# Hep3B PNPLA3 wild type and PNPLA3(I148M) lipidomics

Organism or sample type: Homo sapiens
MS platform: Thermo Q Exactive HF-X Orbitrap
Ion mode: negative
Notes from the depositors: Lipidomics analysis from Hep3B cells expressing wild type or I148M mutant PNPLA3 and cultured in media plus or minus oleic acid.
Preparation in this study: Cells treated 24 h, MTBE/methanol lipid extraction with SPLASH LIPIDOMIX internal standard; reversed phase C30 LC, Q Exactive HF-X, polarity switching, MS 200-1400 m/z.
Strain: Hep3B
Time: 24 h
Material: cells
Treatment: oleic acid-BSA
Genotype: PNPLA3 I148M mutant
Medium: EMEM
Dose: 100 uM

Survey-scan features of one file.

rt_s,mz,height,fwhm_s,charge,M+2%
754,796.5483,2.9e5,9,-,-
754,467.4469,2.0e5,21,-,-
755,822.5648,3.3e5,16,-,-
755,201.4000,3.0e5,11,-,-
755,819.5622,2.2e5,4,-,-
755,807.0032,1.9e5,7,-,-
760,302.8318,2.6e5,20,-,-
760,207.9040,2.5e5,12,-,-
763,207.8986,3.0e5,14,-,-
764,835.6061,3.1e5,13,-,-
765,1650.1626,2.4e5,5,-,-
766,944.5737,3.0e5,13,-,-
767,966.5673,2.6e5,5,-,-
767,212.9785,1.9e5,9,-,-
769,716.1681,2.7e5,6,-,-
769,1570.1038,2.1e5,5,-,-
769,311.1680,1.6e5,6,-,-
770,813.5439,2.3e5,10,-,-
770,1096.8571,2.2e5,3,-,-
770,248.9600,1.3e5,6,-,-
772,755.5441,2.7e5,6,-,-
773,878.5135,2.9e5,9,-,-
775,865.5782,2.5e5,12,-,-
777,1030.8765,2.9e5,17,-,-
777,756.5535,2.1e5,5,-,-
778,1538.1013,2.7e5,9,-,-
779,736.5300,2.5e5,5,-,-
779,854.6402,1.9e5,8,-,-
780,818.5924,3.3e5,4,-,-
781,1582.1057,3.1e5,9,-,-
781,1574.1363,2.7e5,12,1,-
781,701.5137,2.1e5,10,-,-
782,772.8031,3.0e5,5,-,-
782,747.6170,2.9e5,16,-,-
782,1485.0726,2.5e5,6,-,-
783,773.7750,3.2e5,7,-,-
783,664.5147,3.1e5,7,1,-
783,902.5150,3.1e5,10,1,-
783,761.3860,3.0e5,7,-,-
783,850.5014,2.4e5,7,-,-
783,325.1843,2.3e5,9,-,-
783,1075.8857,1.8e5,6,-,-
783,710.6499,1.8e5,8,-,-
784,766.6687,3.0e5,4,-,-
784,649.5144,2.3e5,30,-,-
784,1484.0674,1.6e5,4,-,-
785,481.3323,1.8e5,19,-,-
786,709.6472,3.3e5,38,-,-
786,473.2825,2.3e5,25,-,-
786,906.6228,1.4e5,13,-,-
786,719.5337,1.2e5,7,-,-
787,784.5121,1.9e5,8,1,-
787,483.4426,1.4e5,7,-,-
787,425.4001,1.2e5,32,-,-
788,826.5603,2.7e5,17,1,-
788,1327.8113,2.4e5,6,1,-
788,1616.1834,1.6e5,11,-,-
788,1548.1216,1.3e5,11,-,-
788,831.0336,8.8e4,13,-,-
788,960.5509,1.6e5,23,-,-
788,1597.1219,8.9e4,11,-,-
788,207.6482,7.6e4,14,-,-
788,866.5819,5.7e4,7,-,-
789,777.6112,2.9e5,12,1,-
789,214.4931,1.6e5,10,-,-
789,843.5379,1.2e5,7,-,-
789,874.5707,8.7e4,15,-,-
789,838.5978,8.7e4,15,-,-
789,830.1639,6.5e4,16,-,-
789,923.5841,6.1e4,16,-,-
790,786.5290,1.5e5,35,-,-
790,924.5934,1.4e5,28,-,-
790,804.6647,1.0e5,11,-,-
790,727.6472,9.0e4,12,-,-
790,294.1793,7.8e4,14,-,-
790,297.1622,7.1e4,20,-,-
790,239.0923,6.0e4,15,-,-
791,299.9190,3.1e5,4,-,-
791,233.9302,2.1e5,4,-,-
791,232.9311,1.9e5,7,-,-
791,830.6853,1.6e5,16,-,-
791,222.8779,1.6e5,5,-,-
791,216.8793,1.4e5,6,-,-
791,220.8771,1.2e5,8,-,-
791,1591.1711,1.1e5,8,-,-
791,219.8781,1.1e5,7,-,-
791,224.8799,8.1e4,6,-,-
791,935.5405,5.3e4,6,-,-
791,528.4702,4.6e4,10,-,-
792,775.5967,1.3e5,11,1,-
792,1617.1865,1.1e5,15,-,-
792,940.5508,1.0e5,27,-,-
792,1596.1200,6.9e4,17,-,-
793,826.5008,9.2e4,15,1,-
793,904.5286,6.6e4,6,-,-
793,825.6347,5.2e4,22,-,-
793,764.5260,4.4e4,32,-,-
794,795.6344,1.1e5,20,-,-
794,961.5526,9.6e4,19,-,-
794,1530.1387,9.5e4,10,-,-
